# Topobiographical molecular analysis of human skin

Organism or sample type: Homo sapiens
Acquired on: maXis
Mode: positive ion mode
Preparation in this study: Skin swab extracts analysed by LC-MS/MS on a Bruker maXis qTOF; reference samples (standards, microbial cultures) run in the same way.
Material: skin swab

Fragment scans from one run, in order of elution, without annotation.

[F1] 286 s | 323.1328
105.031;202,123.041;56,177.089;999,178.091;121,179.093;30,201.109;122,202.114;26

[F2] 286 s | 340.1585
105.032;200,106.033;28,123.040;40,129.050;21,163.073;161,177.089;999,178.092;95,179.095;29,195.098;51,201.110;124,337.102;26,338.104;99

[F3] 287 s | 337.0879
105.033;218,177.089;992,178.996;146,201.112;331,211.097;152,212.982;159,215.123;159,237.040;179,241.114;192,247.109;172,261.010;152,283.148;146,294.026;152,297.063;185,302.255;172,319.201;152,335.182;424,335.215;999

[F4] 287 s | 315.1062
99.079;70,105.031;535,109.096;80,113.099;83,137.091;73,149.058;999,149.094;76,150.061;172,151.059;92,177.089;232,183.096;73,198.105;70,199.097;80,199.145;76,223.059;73,255.111;73,303.130;86,312.295;73

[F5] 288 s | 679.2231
131.085;72,147.081;72,197.113;81,333.209;94,337.104;598,338.106;185,352.258;75,353.199;85,365.133;999,366.136;548,432.092;78,444.097;97,472.115;100,476.247;94,484.109;75,501.101;91,628.336;78,676.387;116

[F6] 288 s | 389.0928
105.031;627,143.013;488,147.114;674,169.041;627,186.997;511,215.056;558,226.119;488,229.146;581,251.046;953,256.160;488,273.025;837,277.052;558,286.140;627,291.678;790,307.096;511,353.217;488,379.176;604,387.171;999

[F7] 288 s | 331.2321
105.032;340,119.083;98,122.922;72,137.128;112,147.112;117,149.058;999,150.063;170,155.004;69,165.122;66,176.986;135,178.984;69,194.996;82,225.163;74,253.010;104,277.216;154,279.227;135,295.228;210,296.223;90

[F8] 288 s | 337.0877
105.068;101,162.088;105,177.092;105,186.970;115,187.027;105,201.162;124,205.117;101,209.071;105,248.000;105,258.127;119,259.169;110,279.224;115,293.212;128,295.040;110,317.137;105,317.212;105,335.176;215,335.215;999

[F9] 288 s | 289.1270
97.993;621,141.096;567,153.126;837,157.120;540,163.148;648,171.037;594,178.983;648,187.108;648,194.996;594,195.109;594,201.107;999,217.196;972,225.038;729,227.205;594,233.090;648,247.043;567,272.189;729,280.168;702

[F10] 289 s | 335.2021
105.029;352,124.050;313,149.057;999,150.064;500,151.001;225,154.092;225,177.133;235,181.117;255,218.052;245,219.016;225,222.086;264,261.220;225,273.006;255,279.247;235,295.074;284,306.121;255,333.164;411,333.203;450

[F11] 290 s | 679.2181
137.093;133,191.146;87,209.158;72,241.055;72,319.120;75,335.175;113,335.217;519,336.222;226,337.101;643,338.103;246,338.254;81,365.133;999,366.138;229,367.138;122,376.201;84,559.316;78,588.226;72,677.264;87

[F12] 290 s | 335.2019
105.034;173,141.091;154,149.057;512,150.059;315,154.075;136,155.106;136,190.059;136,195.122;148,205.075;142,206.027;148,221.121;142,230.080;148,254.254;142,269.098;167,315.204;160,316.224;142,333.167;284,333.200;999

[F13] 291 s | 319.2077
106.034;656,136.115;593,149.050;656,150.057;780,152.863;593,155.106;656,160.984;749,161.095;687,173.071;624,177.078;656,183.172;718,185.120;656,195.170;718,243.109;624,261.114;780,305.182;749,317.134;905,317.199;999

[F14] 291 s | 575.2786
115.101;78,139.072;184,199.094;115,213.111;98,227.122;104,261.108;458,337.101;999,338.103;95,365.134;377,366.135;83,369.195;196,383.199;104,387.202;141,401.211;95,415.231;98,416.235;89,539.275;83,557.293;132

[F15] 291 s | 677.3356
113.065;67,164.071;64,177.096;67,211.062;61,216.089;72,229.079;67,261.105;120,315.193;82,335.216;330,337.102;581,338.107;161,347.135;67,359.941;72,365.132;999,366.132;225,413.270;64,559.006;69,637.354;74

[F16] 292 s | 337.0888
96.084;168,105.029;328,107.050;176,124.911;176,151.059;216,167.082;200,167.103;176,187.040;200,191.174;184,192.101;208,260.313;232,266.061;192,267.025;176,283.168;184,308.100;240,330.152;192,335.182;272,335.217;999

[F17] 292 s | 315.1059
105.031;391,106.036;152,111.118;55,123.038;55,123.113;51,124.083;53,126.060;55,137.126;51,139.032;51,149.059;999,149.089;55,183.098;55,209.063;53,261.180;94,269.095;60,279.229;71,296.045;69,313.162;163

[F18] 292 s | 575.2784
145.101;107,170.038;99,221.127;99,227.121;169,245.134;116,261.106;549,262.111;132,265.144;161,267.174;103,337.101;999,338.106;310,350.168;107,365.134;528,369.185;120,415.224;165,438.209;99,518.297;99,544.700;107

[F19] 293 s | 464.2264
91.056;40,119.085;77,120.085;40,135.080;74,147.114;999,148.118;213,149.057;42,183.134;46,205.083;51,207.137;257,208.139;82,285.170;42,289.131;45,303.123;61,327.176;227,353.146;43,387.199;595,388.201;198

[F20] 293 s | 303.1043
95.085;595,106.040;642,113.056;476,117.001;476,140.056;642,159.128;547,191.105;999,199.061;595,220.988;524,225.184;595,230.031;547,243.103;595,245.075;571,258.057;595,267.196;524,276.159;524,285.118;547,286.187;595

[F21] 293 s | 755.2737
91.051;360,131.084;386,167.082;520,193.099;400,195.115;999,210.135;692,251.135;373,287.166;360,295.167;320,362.151;333,365.132;586,393.158;360,395.182;573,437.161;346,467.925;320,506.693;400,561.547;320,663.055;333

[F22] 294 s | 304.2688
105.032;618,107.048;454,122.080;618,131.046;509,137.098;436,160.075;545,173.150;418,181.055;418,207.029;418,225.116;490,228.102;472,230.098;418,237.097;509,255.142;490,256.262;999,257.259;436,272.150;472,286.273;472

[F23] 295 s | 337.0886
95.046;181,105.027;172,121.029;198,151.105;198,171.138;293,179.073;198,180.988;181,201.114;207,218.054;189,219.101;224,221.108;189,235.085;207,241.141;258,245.187;181,265.073;198,297.063;224,335.178;310,335.215;999

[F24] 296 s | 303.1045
88.071;919,101.054;799,121.096;799,139.107;799,150.988;999,155.024;799,175.086;879,177.096;799,181.053;799,202.970;799,225.035;919,225.149;799,239.200;799,248.166;999,249.176;799,275.120;879,285.159;839,286.133;839

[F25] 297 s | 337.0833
95.048;175,97.065;198,99.041;206,109.063;160,123.113;153,137.096;183,157.053;214,157.090;168,173.150;191,180.003;153,245.175;168,273.053;160,301.146;183,301.177;153,309.169;183,316.058;183,323.135;160,335.216;999

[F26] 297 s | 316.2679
103.056;81,105.032;332,106.034;100,149.059;999,150.062;271,153.087;122,170.129;81,183.108;93,189.110;84,207.064;87,230.958;81,243.211;84,261.206;84,269.102;81,280.260;177,286.103;84,298.273;229,299.283;113

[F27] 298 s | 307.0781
95.083;624,112.896;599,118.081;674,123.045;774,147.041;649,165.086;624,177.087;624,178.085;550,195.120;550,205.129;574,215.059;599,227.056;649,229.134;550,237.194;550,249.041;599,267.154;624,289.185;699,305.167;999

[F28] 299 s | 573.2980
107.083;128,113.058;82,149.055;96,260.204;96,261.108;377,274.243;89,291.139;85,312.042;92,337.104;999,338.104;224,365.130;448,366.143;128,413.208;92,462.702;89,467.182;92,537.343;110,555.329;128,570.368;100

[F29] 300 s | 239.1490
99.081;58,105.032;540,123.087;66,123.115;64,140.143;58,142.996;55,157.016;61,163.073;999,163.115;66,164.076;136,165.028;55,197.043;61,203.092;58,219.116;72,219.204;55,220.100;81,229.087;72

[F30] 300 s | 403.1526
101.059;150,105.031;274,105.072;150,129.053;318,163.072;168,173.100;106,178.095;97,189.153;102,201.110;999,211.132;102,218.131;97,237.120;97,238.933;106,265.140;102,307.183;146,356.262;102,386.188;106,401.216;623

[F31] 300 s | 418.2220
107.083;101,111.043;124,127.143;68,129.053;152,147.061;104,201.112;490,202.108;70,215.128;68,229.141;101,233.069;68,235.128;73,236.028;73,248.132;82,255.159;84,310.110;70,329.155;312,401.215;999,402.218;332

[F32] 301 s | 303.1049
101.056;117,111.076;106,113.054;127,125.093;112,133.098;208,135.116;112,143.098;137,149.057;132,163.067;117,165.127;122,171.103;122,229.137;122,262.022;117,262.051;117,269.193;117,280.122;122,286.056;117,301.138;999

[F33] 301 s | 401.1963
105.030;809,129.048;666,131.062;547,163.072;975,178.088;690,183.113;666,189.115;690,194.978;619,201.111;999,211.133;856,261.122;571,303.119;642,329.158;761,359.142;571,366.186;595,399.207;595,399.236;833,399.294;595

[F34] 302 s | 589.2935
123.076;157,125.100;125,213.110;366,227.125;520,228.129;157,337.104;113,366.150;122,383.203;902,397.220;160,401.215;999,402.218;323,415.233;689,536.299;175,553.300;780,554.302;241,555.314;128,571.308;905,572.309;285

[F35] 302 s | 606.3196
197.007;114,215.143;82,219.133;98,227.127;162,257.147;82,261.106;250,337.110;117,365.132;999,366.138;212,367.742;82,401.217;276,414.042;89,415.229;136,445.095;86,447.960;95,553.294;187,571.310;216,589.316;111

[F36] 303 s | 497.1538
125.091;144,167.118;122,168.091;128,177.115;122,187.070;133,213.110;133,233.032;161,261.105;999,262.109;278,262.312;128,267.158;161,281.144;133,295.190;128,327.154;128,343.127;155,345.159;128,405.142;139,453.216;150

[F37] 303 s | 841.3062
119.081;440,129.067;525,131.085;474,150.093;440,179.082;694,180.099;440,203.115;440,221.129;847,279.173;999,284.139;457,299.128;474,335.207;457,339.185;627,481.222;474,485.159;440,721.303;491,779.562;457,838.407;576

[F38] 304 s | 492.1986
105.033;290,117.089;413,149.022;245,149.059;999,150.061;174,193.084;572,207.068;88,211.092;100,261.108;122,265.104;148,288.063;74,321.133;74,341.101;361,342.104;154,399.145;88,448.465;88,459.278;71,475.190;114

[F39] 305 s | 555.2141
95.048;397,105.070;573,127.107;411,131.086;529,173.130;411,227.128;573,249.000;397,307.169;500,337.231;529,347.242;617,369.227;426,445.879;411,495.218;999,496.232;543,537.335;485,538.334;529,539.345;455,553.329;632

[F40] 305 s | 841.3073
117.069;442,121.066;383,129.069;999,173.137;325,192.092;407,193.097;511,197.088;430,211.112;372,215.142;360,222.134;418,273.812;337,279.173;407,297.181;418,339.193;418,481.215;372,601.266;476,700.324;430,721.311;337

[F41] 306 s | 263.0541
119.085;57,135.075;50,149.101;60,157.093;55,167.041;65,177.128;55,186.041;52,188.080;65,205.126;47,209.086;47,217.075;55,223.924;55,229.028;57,231.094;47,231.151;50,261.108;999

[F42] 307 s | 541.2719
127.073;442,228.914;461,237.166;519,248.082;500,249.160;442,303.116;634,306.932;442,419.200;519,422.410;461,489.304;461,507.365;807,507.490;826,508.007;519,509.384;461,518.998;500,521.338;596,523.374;500,539.319;999

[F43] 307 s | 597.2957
97.098;323,99.041;323,105.034;441,117.068;323,137.079;411,184.115;397,227.126;338,249.088;338,261.109;367,269.088;353,279.104;323,297.104;367,301.101;338,340.976;353,355.171;382,542.651;353,559.349;558,595.342;999

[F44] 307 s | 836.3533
105.071;324,117.068;493,122.074;376,165.068;454,169.096;558,181.102;506,195.117;337,260.143;350,261.048;337,348.172;376,459.239;675,522.328;480,601.257;337,639.292;389,699.313;999,700.316;532,701.314;415,759.341;584

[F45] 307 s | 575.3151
125.094;283,227.125;763,245.136;269,261.107;409,337.102;795,338.104;209,365.132;235,369.225;476,370.222;202,387.235;999,388.236;300,397.220;109,399.234;221,415.230;400,416.234;190,537.353;131,539.315;545,557.331;904

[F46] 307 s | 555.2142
107.048;439,117.070;787,127.073;379,131.080;621,157.098;424,161.098;439,173.125;515,223.121;363,234.157;363,245.136;711,261.112;605,293.206;379,321.110;696,348.176;363,425.201;394,450.134;409,504.329;454,537.343;999

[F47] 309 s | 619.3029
101.059;107,111.043;300,129.052;161,201.110;831,202.114;174,273.167;383,274.171;100,291.179;137,329.137;69,401.215;770,402.220;181,429.244;103,473.273;315,474.274;78,529.262;286,599.336;76,601.321;999,602.321;433

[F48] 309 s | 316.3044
94.074;48,105.032;241,106.082;90,139.105;50,149.058;999,150.058;173,177.090;90,209.151;85,229.197;55,261.225;70,278.225;50,279.199;53,279.229;169,282.275;215,300.289;397,301.295;85,307.151;59,314.169;99

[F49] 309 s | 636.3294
101.058;174,111.042;431,129.053;232,201.109;701,202.112;190,273.167;314,274.167;155,337.099;169,401.214;671,402.220;188,403.212;101,473.272;298,474.276;122,529.260;225,601.318;999,602.323;523,619.329;265,620.339;115

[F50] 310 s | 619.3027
101.056;162,111.043;160,129.051;206,201.111;867,273.167;563,274.173;130,291.178;72,337.101;76,401.214;446,402.221;164,473.273;448,474.281;92,491.286;80,529.261;306,600.352;105,601.317;999,602.326;321,603.321;95

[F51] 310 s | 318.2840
106.083;65,109.028;77,116.986;77,123.036;65,140.091;80,141.020;71,143.001;71,149.061;113,150.058;172,218.101;71,254.289;74,265.270;80,274.157;68,280.231;71,282.277;74,287.126;68,300.286;302,316.318;999

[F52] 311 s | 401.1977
101.058;155,111.042;349,112.044;47,129.053;101,183.100;115,201.110;999,202.113;121,255.156;186,256.160;44,273.168;316,274.168;42

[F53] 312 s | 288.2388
95.085;38,106.085;999,107.087;116,109.099;26,121.098;22,123.040;26,124.989;22,183.174;32,201.111;26,203.075;25,205.190;21,227.197;918,228.201;153,229.088;26,270.241;190,271.247;48

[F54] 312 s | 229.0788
105.029;548,109.098;470,133.018;450,135.936;509,147.028;470,172.990;548,173.988;529,186.954;999,189.922;470,193.059;607,204.969;450,205.057;470,215.026;490,218.992;450,221.021;764,221.127;568,227.125;764,227.201;450

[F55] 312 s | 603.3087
97.098;74,107.086;54,125.094;265,227.127;425,228.126;80,261.102;54,365.132;55,397.219;376,398.219;103,415.231;999,416.230;271,549.302;94,550.306;62,567.312;337,568.322;170,569.315;86,585.325;433,586.329;98

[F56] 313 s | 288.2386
101.060;38,106.085;999,107.085;58,108.087;40,116.997;43,127.111;49,155.041;40,155.116;36,191.179;36,207.134;58,227.200;285,228.200;94,235.207;78,237.120;38,245.193;54,257.080;36,257.118;41,270.241;159

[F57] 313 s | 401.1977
96.086;72,101.057;238,105.068;83,111.042;208,112.045;64,121.099;64,129.053;107,177.051;67,183.100;115,201.110;999,202.114;112,255.154;198,268.127;72,271.144;72,271.232;75,273.167;344,274.164;118,387.232;67

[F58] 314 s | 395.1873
101.057;28,105.032;234,106.035;22,111.042;58,123.043;28,129.053;38,177.090;999,178.092;128,195.097;30,201.109;113,202.112;21,273.168;135,274.170;31,377.193;84,378.199;36

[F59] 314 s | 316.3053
105.031;362,106.036;70,107.076;64,137.133;74,143.068;80,149.058;999,150.060;64,163.072;109,193.084;86,210.142;83,217.081;64,226.083;77,237.083;70,248.875;70,269.268;67,273.036;67,275.075;80,297.072;67

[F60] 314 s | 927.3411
143.085;243,145.103;291,193.099;562,205.100;243,217.102;250,220.119;264,247.146;236,279.174;236,365.211;250,417.178;444,447.207;562,508.236;257,566.950;278,567.259;611,747.325;243,790.986;271,923.007;999,924.014;763

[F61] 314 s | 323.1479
103.053;306,105.068;216,107.047;391,115.054;552,131.047;457,132.054;346,133.062;793,151.073;437,157.064;201,161.057;682,176.081;999,177.088;311,193.088;216,201.089;276,230.131;271,243.099;256,269.114;201,295.171;226

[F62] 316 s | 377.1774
105.031;513,106.037;29,111.042;91,123.044;48,129.053;64,135.115;75,151.094;24,153.125;24,159.079;21,165.089;24,177.090;999,178.092;100,183.100;87,191.176;30,195.097;44,201.109;67,255.157;105,256.157;26

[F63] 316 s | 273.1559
95.087;32,101.059;94,102.062;63,105.036;38,109.097;51,110.100;31,111.042;518,128.983;32,129.053;588,137.096;77,147.062;100,155.104;72,165.091;49,183.101;232,201.110;999,202.116;106,210.044;35,218.995;31

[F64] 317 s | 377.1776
95.046;71,105.032;760,105.068;83,109.098;71,121.107;77,125.098;71,135.114;260,152.100;71,168.086;71,177.090;999,178.093;109,183.098;145,191.178;186,195.095;89,201.110;136,209.183;80,255.154;287,349.235;74

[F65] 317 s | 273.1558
101.059;203,102.061;106,111.042;608,129.053;999,130.056;193,147.117;115,149.060;101,149.130;106,161.093;101,163.130;110,165.092;175,180.211;129,183.102;193,201.110;759,225.187;106,242.127;124,255.159;106,257.074;115

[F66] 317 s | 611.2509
105.031;138,177.090;193,178.091;45,257.067;42,275.077;104,345.098;50,361.092;90,362.095;32,363.109;36,379.104;113,380.107;35,403.136;57,414.177;999,414.679;444,415.179;207,415.684;46,416.170;48,433.150;54

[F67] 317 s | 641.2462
93.067;468,95.083;308,105.069;627,129.068;999,130.071;351,131.084;383,143.085;510,145.101;436,155.086;298,157.099;457,170.108;425,185.125;287,199.146;755,259.160;319,335.211;648,496.165;287,561.277;383,638.320;298

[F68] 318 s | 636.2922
105.070;168,117.068;153,119.084;131,129.066;98,131.085;91,145.102;120,158.113;182,159.080;113,199.146;190,200.148;117,259.169;532,260.170;146,319.188;361,480.672;98,499.252;135,553.328;91,559.271;999,560.275;310

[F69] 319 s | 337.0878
91.048;97,105.032;152,149.055;105,150.981;80,179.145;80,207.134;110,248.016;97,251.130;118,273.878;80,291.112;84,294.227;84,305.255;80,314.054;122,317.205;80,335.217;999,335.288;97

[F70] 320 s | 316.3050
105.032;154,106.084;82,106.106;32,118.068;31,149.058;999,150.062;54,151.063;49,177.090;60,204.133;30,248.113;39,255.229;122,256.233;30,298.311;37,313.153;30

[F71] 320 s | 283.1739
107.042;641,109.100;512,122.103;512,123.076;999,131.992;512,146.919;538,153.084;641,206.064;512,216.973;487,221.186;589,225.048;487,240.228;538,243.242;564,260.121;615,264.261;538,265.131;512

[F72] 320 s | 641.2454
105.038;409,129.067;999,145.101;393,184.139;377,200.150;491,239.039;393,245.159;377,261.106;393,262.109;426,267.044;393,317.134;377,335.215;475,361.195;442,447.010;409,524.161;393,537.274;393,577.675;409,581.252;491

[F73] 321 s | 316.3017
91.051;29,105.032;221,106.035;138,121.103;30,149.058;999,150.060;130,151.037;30,177.033;30,177.090;36,189.110;26,193.114;30,206.001;29,213.112;30,253.249;31,256.208;32,277.036;31,279.234;45,280.226;31

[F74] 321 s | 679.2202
109.098;37,227.065;42,314.237;38,335.211;49,337.102;823,338.108;109,339.107;106,365.134;999,365.222;82,366.137;290,367.135;80,367.205;54,368.139;45,421.279;49,467.311;38,560.276;46,665.731;40,676.391;45
